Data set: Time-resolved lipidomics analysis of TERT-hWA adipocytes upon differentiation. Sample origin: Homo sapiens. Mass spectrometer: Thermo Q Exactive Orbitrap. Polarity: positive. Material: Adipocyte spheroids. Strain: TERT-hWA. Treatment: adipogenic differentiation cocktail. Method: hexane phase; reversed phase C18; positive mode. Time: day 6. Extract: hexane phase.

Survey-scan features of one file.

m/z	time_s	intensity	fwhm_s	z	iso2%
399.1785	744	4.0e4	112	-	-
652.5522	747	2.3e5	16	1	-
657.5081	747	1.9e5	13	1	-
680.5827	750	7.7e4	11	-	-
376.0604	750	7.4e4	434	-	-
752.7914	750	4.6e4	126	-	-
267.1578	750	4.5e4	123	-	-
349.0604	750	4.4e4	118	-	-
409.2723	750	4.0e4	24	-	-
385.2353	750	3.6e4	29	-	-
337.2351	750	3.2e4	35	-	-
414.1835	752	1.2e5	498	1	-
626.5363	752	6.7e4	19	-	-
551.5520	752	6.1e4	13	-	-
293.1733	752	4.2e4	123	-	-
785.5702	755	1.3e5	21	1	-
334.3318	755	5.8e4	461	-	-
546.5464	755	3.6e4	11	-	-
678.5281	758	1.9e5	13	-	-
299.2581	758	1.7e5	13	-	-
372.1363	758	1.3e5	123	-	-
792.6712	758	1.3e5	21	1	-
346.3330	758	1.3e5	13	-	-
597.4864	758	1.3e5	16	-	-
588.5586	758	1.1e5	13	-	-
654.5455	758	1.1e5	13	-	-
620.5619	758	9.3e4	11	-	-
590.3976	758	9.0e4	496	1	-
1000.8183	758	8.4e4	11	-	-
631.4923	758	7.2e4	19	-	-
629.5152	758	6.1e4	11	-	-
465.3776	758	5.7e4	121	-	-
417.3776	758	5.3e4	115	-	-
300.2170	758	4.8e4	359	-	-
267.1207	758	3.9e4	40	-	-
283.1756	758	3.3e4	16	-	-
258.1704	758	3.3e4	110	-	-
261.1312	758	3.1e4	24	-	-
766.6552	760	2.0e5	19	1	-
759.5567	760	1.7e5	19	1	-
406.2806	760	1.2e5	285	-	-
566.5514	760	1.1e5	19	-	-
733.5387	760	9.9e4	16	1	-
625.5080	760	9.9e4	13	-	-
261.1101	760	6.5e4	121	-	-
299.1469	760	5.5e4	118	-	-
288.1807	760	4.6e4	121	-	-
378.3582	760	4.4e4	279	-	-
313.1621	760	4.1e4	118	-	-
740.7654	760	3.9e4	115	-	-
283.2261	760	3.3e4	19	-	-
258.2067	760	3.2e4	51	-	-
829.6535	763	6.4e4	13	-	-
269.1363	763	4.8e4	115	-	-
567.8923	763	3.4e4	85	-	-
579.4183	766	2.3e5	16	1	-
803.6376	766	6.8e4	16	-	-
499.9051	766	5.1e4	121	-	-
795.6124	766	5.1e4	11	-	-
488.5039	768	6.9e4	24	-	-
285.2983	768	4.3e4	118	-	-
533.4584	771	2.2e5	13	1	-
775.5301	771	1.8e5	19	1	-
641.8387	771	1.1e5	855	-	-
790.6566	771	7.7e4	21	-	-
311.2562	771	6.7e4	445	-	-
495.8345	771	6.5e4	453	-	-
272.9446	771	5.9e4	206	-	-
381.3412	771	5.0e4	158	-	-
285.2426	771	4.4e4	113	-	-
422.2903	771	3.9e4	27	-	-
1078.9742	774	2.4e5	11	1	-
548.4355	774	2.4e5	14	-	-
604.5665	774	1.4e5	13	-	-
750.5593	774	1.4e5	51	-	-
723.5133	774	8.6e4	32	-	-
276.8787	774	8.3e4	380	-	-
448.3499	774	7.0e4	48	-	-
439.8724	774	6.4e4	180	-	-
476.9060	774	6.3e4	134	-	-
270.9780	774	6.3e4	386	-	-
276.1194	774	6.3e4	439	-	-
762.8206	774	6.1e4	536	-	-
253.2163	774	5.7e4	81	-	-
332.9159	774	5.4e4	518	-	-
489.8768	774	5.4e4	38	-	-
456.2304	774	5.2e4	295	-	-
429.2615	774	5.0e4	196	-	-
303.2897	774	5.0e4	201	-	-
359.8592	774	4.8e4	318	-	-
436.8579	774	4.8e4	137	-	-
268.1756	774	4.7e4	137	-	-
647.4106	776	1.9e5	13	-	-
776.5605	776	1.6e5	11	-	-
618.5448	776	1.5e5	16	-	-
1083.9288	776	1.2e5	16	1	-
781.5168	776	1.2e5	13	-	-
368.8832	776	1.0e5	666	-	-
896.7973	776	1.0e5	32	-	-
763.5535	776	9.3e4	46	-	-
684.8038	776	8.2e4	574	-	-
540.4796	776	8.2e4	16	-	-
1099.9025	776	8.1e4	19	-	-
944.7386	776	7.5e4	35	-	-
709.8260	776	7.3e4	555	-	-
519.3605	776	7.3e4	16	-	-
408.3325	776	7.1e4	24	-	-
906.8267	776	6.5e4	396	-	-
460.3058	776	6.5e4	56	-	-
845.7996	776	6.0e4	27	-	-
631.8101	776	5.8e4	80	-	-
606.7876	776	5.7e4	434	-	-
886.7691	776	5.7e4	190	-	-
429.3196	776	5.5e4	164	-	-
265.1802	776	4.8e4	188	-	-
623.5027	779	1.4e5	30	1	-
470.8127	779	7.4e4	220	-	-
777.8134	779	6.5e4	404	-	-
604.7904	779	6.3e4	434	-	-
702.5357	779	5.2e4	24	-	-
557.4463	779	5.2e4	341	-	-
371.8846	779	4.6e4	41	-	-
334.8370	779	4.5e4	35	-	-
400.2332	779	4.4e4	64	-	-
420.9681	779	4.2e4	22	-	-
786.2525	782	1.1e5	11	-	-
573.4359	782	8.3e4	22	-	-
393.2876	782	8.0e4	32	-	-
751.5630	782	7.8e4	64	-	-
454.2935	782	5.6e4	423	-	-
332.3313	782	5.2e4	137	-	-
295.2119	782	4.8e4	164	-	-
326.3418	782	4.2e4	24	-	-
468.8156	785	8.2e4	796	-	-
943.7363	785	7.6e4	35	-	-
722.5150	785	7.4e4	22	-	-
601.4715	785	4.2e4	16	-	-
261.1311	787	4.9e4	16	-	-
289.1413	787	3.9e4	30	-	-
599.4647	790	2.2e5	14	-	-
594.5099	790	1.8e5	14	1	-
717.4495	790	1.8e5	11	1	-
481.2849	790	1.2e5	436	-	-
622.5418	790	9.6e4	14	-	-
755.4081	790	7.7e4	11	-	-
672.7774	790	4.6e4	236	-	-
258.1703	790	3.7e4	35	-	-
600.4680	793	1.5e5	22	-	-
739.4331	793	1.2e5	13	1	-
385.2354	793	4.2e4	65	-	-
417.3778	793	4.1e4	78	-	-
272.9440	793	4.0e4	97	-	-
504.8607	793	3.7e4	35	-	-
316.2121	793	3.6e4	64	-	-
448.2914	793	3.6e4	99	-	-
738.5470	795	1.9e5	14	-	-
743.5019	795	1.7e5	14	1	-
659.5006	795	1.5e5	16	1	-
766.5790	795	1.4e5	16	-	-
759.4758	795	1.0e5	11	-	-
776.5333	795	6.9e4	11	-	-
563.3711	795	3.8e4	32	-	-
652.6726	798	1.7e5	16	1	-
638.6571	798	1.5e5	22	1	-
767.6198	798	5.5e4	32	-	-
286.2016	798	4.0e4	105	-	-
436.8577	798	3.4e4	13	-	-
596.6094	801	9.4e4	19	-	-
624.6421	801	7.3e4	21	-	-
324.2374	801	3.6e4	113	-	-
667.5280	804	1.4e5	13	1	-
633.4862	804	1.3e5	16	-	-
662.5730	804	1.1e5	13	-	-
640.5891	804	5.6e4	11	-	-
368.8719	804	4.0e4	164	-	-
432.2816	804	3.2e4	24	-	-
818.1896	806	1.5e5	19	1	67
455.3141	806	3.7e4	59	-	-
583.4497	809	1.1e5	16	-	-
813.6590	809	6.7e4	13	-	-
778.5772	809	6.3e4	19	-	-
808.7037	809	6.1e4	16	-	-
783.5328	809	5.6e4	16	-	-
820.7787	812	3.9e4	32	-	-
502.5200	812	3.5e4	13	-	-
591.4970	814	2.4e5	16	1	-
586.5415	814	7.8e4	13	-	-
320.3162	814	7.2e4	569	-	-
269.0747	814	4.0e4	54	-	-
283.2262	814	3.6e4	37	-	-
285.1313	814	3.2e4	46	-	-
685.5392	817	1.0e5	27	-	-
726.2875	819	1.5e5	13	1	47
575.3169	822	6.5e4	11	-	-
710.5185	822	6.0e4	145	-	-
787.8426	822	3.3e4	27	-	-
711.5545	825	3.9e4	11	-	-
280.2123	825	3.5e4	43	-	-
295.1519	825	3.4e4	16	-	-
541.4514	825	3.3e4	21	-	-
283.9733	825	3.3e4	24	-	-
668.5968	827	9.7e4	16	-	-
646.6153	827	7.6e4	16	-	-
706.5988	827	4.8e4	11	-	-
278.2693	827	3.6e4	59	-	-
792.6723	830	2.4e5	24	1	-
680.5834	830	1.1e5	29	-	-
813.6016	830	7.7e4	24	-	-
385.1542	830	3.7e4	46	-	-
538.3817	833	2.5e5	13	1	-
804.5939	833	1.2e5	16	-	-
839.6748	833	6.4e4	24	-	-
820.7035	833	6.3e4	21	-	-
267.1207	833	4.0e4	51	-	-
436.8580	833	3.8e4	16	-	-
448.3510	833	3.8e4	67	-	-
346.2229	833	3.4e4	19	-	-
253.1422	833	3.4e4	43	-	-
675.4971	835	1.7e5	13	1	-
787.5859	835	1.1e5	24	1	-
776.5627	835	6.9e4	11	-	-
313.2355	835	3.7e4	21	-	-
276.2174	835	3.6e4	46	-	-
682.5997	838	1.4e5	16	-	-
628.5530	841	6.7e4	11	-	-
792.5583	841	5.8e4	11	-	-
831.6674	841	4.6e4	19	-	-
745.5964	844	1.5e5	19	1	-
740.6414	844	1.3e5	22	1	-
783.5322	846	1.1e5	13	-	-
400.2336	846	3.8e4	38	-	-
799.5072	849	6.4e4	11	-	-
308.2072	849	4.6e4	102	-	-
352.2336	849	4.6e4	54	-	-
317.3053	849	4.0e4	62	-	-
497.2592	849	4.0e4	51	-	-
772.5576	852	1.7e5	13	-	-
648.4174	852	1.7e5	13	-	-
777.5117	852	9.4e4	11	-	-
860.7339	852	8.1e4	19	-	-
271.0331	852	7.3e4	289	-	-
465.3777	852	7.0e4	153	-	-
505.3643	852	6.3e4	236	-	-
422.2905	852	5.0e4	75	-	-
409.2722	852	4.7e4	166	-	-
285.2984	852	4.6e4	115	-	-
304.3002	852	3.9e4	217	-	-
330.3006	852	3.8e4	86	-	-
283.1754	852	3.6e4	72	-	-
351.0997	854	2.2e5	297	1	-
686.4399	854	2.0e5	32	1	-
393.2877	854	5.9e4	30	-	-
740.7635	854	5.6e4	24	-	-
399.1786	854	5.4e4	156	-	-
820.7811	854	5.4e4	19	-	-
563.3717	854	5.2e4	30	-	-
886.7709	854	4.4e4	11	-	-
366.2642	854	4.4e4	99	-	-
479.3945	854	4.1e4	27	-	-
263.0818	854	4.0e4	91	-	-
384.3475	854	3.7e4	86	-	-
494.8311	854	3.3e4	40	-	-
544.4738	857	2.1e5	13	1	-
317.1153	857	1.9e5	302	-	-
572.5045	857	1.1e5	13	-	-
274.1647	857	3.4e4	51	-	-
575.4920	857	3.3e4	27	-	-
504.8601	857	3.3e4	32	-	-
514.8765	860	5.3e4	399	-	-
438.3493	860	5.2e4	225	-	-
421.8890	860	4.4e4	99	-	-
702.5370	860	3.5e4	32	-	-
286.2744	860	3.4e4	54	-	-
289.1415	860	3.3e4	46	-	-
326.3419	862	3.5e4	27	-	-
476.4185	862	3.4e4	19	-	-
896.6205	865	2.4e5	13	1	-
889.5174	865	1.3e5	11	1	-
529.4628	865	1.2e5	19	-	-
784.6449	865	1.1e5	11	-	-
597.4651	865	9.4e4	11	-	-
604.5666	865	6.8e4	11	-	-
462.1473	865	6.2e4	174	-	-
567.8923	865	4.2e4	139	-	-
513.3718	865	3.4e4	48	-	-
851.5611	868	1.4e5	11	1	-
787.8422	871	3.3e4	13	-	-
792.5932	873	1.4e5	13	-	-
798.6274	873	7.1e4	11	-	-
820.7038	873	5.4e4	13	-	-
470.2464	873	3.4e4	72	-	-
857.6628	876	8.1e4	13	-	-
825.6591	876	5.3e4	19	-	-
429.2615	876	5.0e4	150	-	-
290.1964	876	3.3e4	24	-	-
836.7341	879	2.4e5	16	1	-
280.2122	879	3.6e4	22	-	-
815.6747	881	5.2e4	16	-	-
507.8599	881	3.7e4	27	-	-
338.2691	881	3.5e4	32	-	-
794.6876	884	6.8e4	19	-	-
800.6440	884	5.6e4	24	-	-
799.6436	884	5.3e4	13	-	-
497.4251	884	4.8e4	235	-	-
352.2337	884	4.0e4	80	-	-
332.9994	884	3.8e4	72	-	-
286.2744	884	3.5e4	16	-	-
708.6149	887	1.7e5	35	1	-
713.5702	887	1.5e5	35	1	-
800.3065	887	8.1e4	11	-	-
729.5441	887	5.9e4	30	-	-
257.0998	887	3.9e4	62	-	-
839.6746	889	1.3e5	40	1	-
645.5437	889	1.2e5	16	-	-
834.7196	889	1.1e5	46	1	-
640.5887	889	7.9e4	21	-	-
865.6900	889	7.8e4	64	1	-
434.7810	889	4.8e4	107	-	-
886.7700	889	4.0e4	64	-	-
694.7198	892	9.1e4	19	-	-
631.5550	892	6.5e4	16	-	-
861.7373	892	4.5e4	16	-	-
334.8373	892	3.5e4	21	-	-
429.8442	895	3.8e4	64	-	-
762.6618	897	6.0e4	11	-	-
739.5859	900	2.6e5	16	1	-
619.5283	900	1.7e5	14	-	-
755.5604	900	9.6e4	16	-	-
635.5032	900	4.3e4	14	-	-
615.4889	900	4.3e4	198	-	-
316.2122	900	4.1e4	110	-	-
672.7784	900	4.0e4	62	-	-
849.5471	903	1.5e5	14	1	-
367.2273	903	1.4e5	14	-	-
950.6672	903	8.3e4	11	-	-
703.5278	903	8.1e4	14	-	-
710.6301	903	7.6e4	14	-	-
377.3267	903	4.6e4	257	-	-
283.1756	903	3.7e4	43	-	-
648.6303	905	2.5e5	14	1	-
562.5209	905	1.5e5	16	1	-
772.6463	905	1.1e5	14	-	-
489.3950	905	6.0e4	14	-	-
289.1414	905	4.1e4	40	-	-
329.1575	905	3.7e4	48	-	-
278.2694	905	3.5e4	16	-	-
263.0819	908	3.5e4	46	-	-
468.8913	908	3.4e4	19	-	-
325.1995	908	3.3e4	30	-	-
572.5051	911	2.0e5	14	1	-
593.4342	911	1.3e5	14	1	-
600.5366	911	8.2e4	14	-	-
760.6460	914	5.3e4	22	-	-
794.6877	914	3.8e4	11	-	-
799.6437	916	4.1e4	13	-	-
330.3007	916	3.6e4	29	-	-
332.9994	916	3.6e4	24	-	-
482.2881	916	3.3e4	24	-	-
283.1903	916	3.2e4	19	-	-
783.5333	919	1.7e5	16	1	-
303.2897	919	4.3e4	86	-	-
787.8421	919	3.6e4	19	-	-
400.2976	919	3.3e4	27	-	-
722.6309	922	1.4e5	13	-	-
799.5075	922	1.1e5	16	1	-
727.5860	922	1.0e5	13	-	-
356.3891	922	4.2e4	59	-	-
488.9563	922	3.5e4	35	-	-
295.1518	922	3.4e4	46	-	-
375.2146	924	3.9e4	67	-	-
328.3214	924	3.7e4	35	-	-
420.9687	924	3.4e4	19	-	-
362.2166	924	3.1e4	29	-	-
280.2122	927	3.6e4	46	-	-
402.3585	927	3.4e4	43	-	-
701.5709	930	6.1e4	16	-	-
649.6339	930	5.2e4	11	-	-
366.2643	930	3.8e4	62	-	-
622.6145	932	2.0e5	16	1	-
862.7505	932	1.5e5	64	-	-
696.6156	932	7.2e4	21	-	-
253.1424	932	4.0e4	19	-	-
393.2873	932	3.4e4	43	-	-
489.3949	935	1.4e5	16	-	-
868.7090	935	1.2e5	69	-	-
490.4014	935	1.0e5	16	-	-
506.4214	935	6.7e4	16	-	-
739.5855	935	4.1e4	13	-	-
274.1646	935	3.7e4	35	-	-
826.6568	940	2.1e5	13	1	-
819.5554	940	1.3e5	13	-	-
768.6510	943	9.0e4	32	-	-
782.6661	943	6.6e4	11	-	-
926.6663	943	5.4e4	11	-	-
272.9427	943	3.1e4	27	-	-
481.3320	946	1.6e5	16	-	-
789.5801	946	1.4e5	13	-	-
885.6950	946	8.2e4	24	-	-
892.7944	946	4.7e4	21	-	-
448.3509	946	4.6e4	45	-	-
